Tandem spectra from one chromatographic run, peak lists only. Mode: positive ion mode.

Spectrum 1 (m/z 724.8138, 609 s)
685.436(100), 686.439(41), 663.448(10), 687.445(6), 724.812(6), 664.464(5), 495.264(4), 309.284(4), 551.316(4), 688.476(3)

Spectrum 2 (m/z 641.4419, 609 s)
641.440(100), 309.276(15), 637.960(12), 638.474(10), 311.155(8), 638.957(7), 508.035(7), 638.412(7), 266.115(7), 311.293(7)

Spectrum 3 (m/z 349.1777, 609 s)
347.186(100), 347.141(61), 137.096(54), 129.983(52), 149.016(52), 303.135(43), 319.236(41), 239.900(38)

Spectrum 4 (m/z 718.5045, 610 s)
716.479(100), 716.980(92), 715.814(47), 685.468(23), 716.161(21), 715.483(19), 383.140(13), 714.475(12), 685.966(12), 663.968(11)

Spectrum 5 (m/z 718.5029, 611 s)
716.485(100), 716.990(54), 715.477(32), 715.821(22), 686.468(10), 309.279(8), 685.949(8), 685.472(7), 215.146(6), 505.334(6)

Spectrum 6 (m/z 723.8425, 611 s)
685.433(100), 686.445(40), 720.022(13), 694.480(12), 720.490(11), 495.264(11), 721.594(8), 228.815(8), 720.409(8), 217.105(7)

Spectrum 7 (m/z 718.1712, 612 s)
716.484(100), 715.818(26), 715.476(19), 685.987(16), 716.149(13), 715.523(12), 309.285(9), 685.473(9), 247.832(8), 157.101(8)

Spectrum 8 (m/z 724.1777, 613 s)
685.432(100), 686.436(72), 722.526(26), 687.451(24), 215.150(23), 309.277(22), 721.000(20), 439.202(18), 721.495(17), 175.144(17)

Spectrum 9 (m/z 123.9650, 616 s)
123.965(100), 105.953(47), 83.060(44)

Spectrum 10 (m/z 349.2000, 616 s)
347.174(100), 291.191(85), 289.150(71), 347.134(58), 306.099(50), 156.988(44), 325.962(44), 347.222(44), 331.190(35), 347.291(35)

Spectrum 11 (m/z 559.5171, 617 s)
559.521(100), 166.929(5), 173.068(4), 193.081(4), 217.076(4), 309.060(4), 358.994(4), 499.014(4), 402.993(3), 174.014(3)

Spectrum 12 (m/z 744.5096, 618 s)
744.505(100), 742.503(22), 215.145(17), 726.183(15), 741.491(14), 354.119(14), 742.026(14), 742.278(13), 387.241(12), 732.427(12)

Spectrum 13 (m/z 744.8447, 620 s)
744.847(100), 725.837(22), 741.198(16), 742.500(16), 743.332(16), 742.832(14), 641.413(14), 309.283(12), 445.843(12), 726.160(11)

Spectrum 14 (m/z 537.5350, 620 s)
282.281(100), 537.538(64), 281.295(31), 299.305(16), 283.282(15), 535.298(9), 493.976(7), 489.844(6), 176.986(6), 371.246(6)

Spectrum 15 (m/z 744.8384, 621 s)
744.840(100), 742.850(16), 659.455(15), 742.506(15), 741.503(13), 724.696(12), 380.254(12), 742.430(12), 494.315(10), 675.647(10)

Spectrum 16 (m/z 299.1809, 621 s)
299.179(100), 284.075(12), 234.982(6), 254.185(6), 90.971(6), 253.177(6), 256.039(6), 297.232(6), 275.971(5), 248.959(5)

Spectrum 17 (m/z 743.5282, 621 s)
233.188(100), 743.529(98), 700.004(94), 214.139(92), 720.877(83), 741.511(71), 350.733(69), 355.300(69), 400.261(69), 698.309(69)

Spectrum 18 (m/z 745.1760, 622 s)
745.182(100), 725.834(11), 742.500(11), 743.019(10), 743.495(10), 742.017(9), 692.076(9), 267.840(8), 725.501(8), 273.174(8)

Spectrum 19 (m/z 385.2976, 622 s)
385.292(100), 383.269(17), 379.958(16), 83.086(9), 317.137(8), 338.351(8), 135.000(7), 120.986(7), 234.933(7), 95.086(6)

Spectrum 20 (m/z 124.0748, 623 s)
83.064(100), 96.058(40)

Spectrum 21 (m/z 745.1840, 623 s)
745.173(100), 743.505(24), 725.493(12), 726.486(10), 726.152(9), 321.195(8), 686.488(8), 175.135(8), 419.778(7), 215.083(7)

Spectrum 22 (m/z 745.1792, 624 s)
745.175(100), 742.501(15), 743.033(12), 725.840(12), 737.491(8), 743.513(7), 742.582(7), 676.617(7), 742.434(7), 729.239(6)

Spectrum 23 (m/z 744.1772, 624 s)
744.168(100), 741.513(39), 742.508(32), 741.021(28), 647.753(26), 742.265(26), 547.277(25), 308.142(24), 189.055(23), 708.952(23)

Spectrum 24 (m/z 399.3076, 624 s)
399.307(100), 149.985(11), 378.002(9), 173.127(8), 397.201(8), 190.902(6), 133.977(6), 115.963(5), 87.021(5), 117.970(5)

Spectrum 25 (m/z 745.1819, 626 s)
745.175(100), 742.548(18), 743.248(10), 743.536(9), 742.966(8), 674.605(8), 742.755(8), 462.825(7), 313.128(7), 743.188(7)

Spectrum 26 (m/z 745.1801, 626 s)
745.177(100), 742.526(6), 726.176(6), 468.574(5), 743.289(4), 271.839(4), 743.552(4), 325.210(4), 700.284(4), 115.073(4)

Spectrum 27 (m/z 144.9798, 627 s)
121.966(100), 131.962(35), 144.983(28), 116.973(7), 115.963(3), 118.970(3)

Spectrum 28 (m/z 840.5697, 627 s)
840.577(100), 838.079(29), 836.923(29), 838.914(28), 173.087(28), 286.866(26), 837.253(24), 703.635(23), 835.097(22), 836.573(22)

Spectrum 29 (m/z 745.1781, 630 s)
745.179(100), 743.534(7), 743.177(4), 743.485(3), 247.839(3), 743.008(3), 725.494(3), 410.260(3), 738.517(3), 677.468(3)

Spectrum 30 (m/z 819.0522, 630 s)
819.052(100), 815.543(19), 787.546(16), 816.571(16), 312.305(15), 730.404(15), 785.538(15), 802.018(15), 217.107(14), 817.508(14)
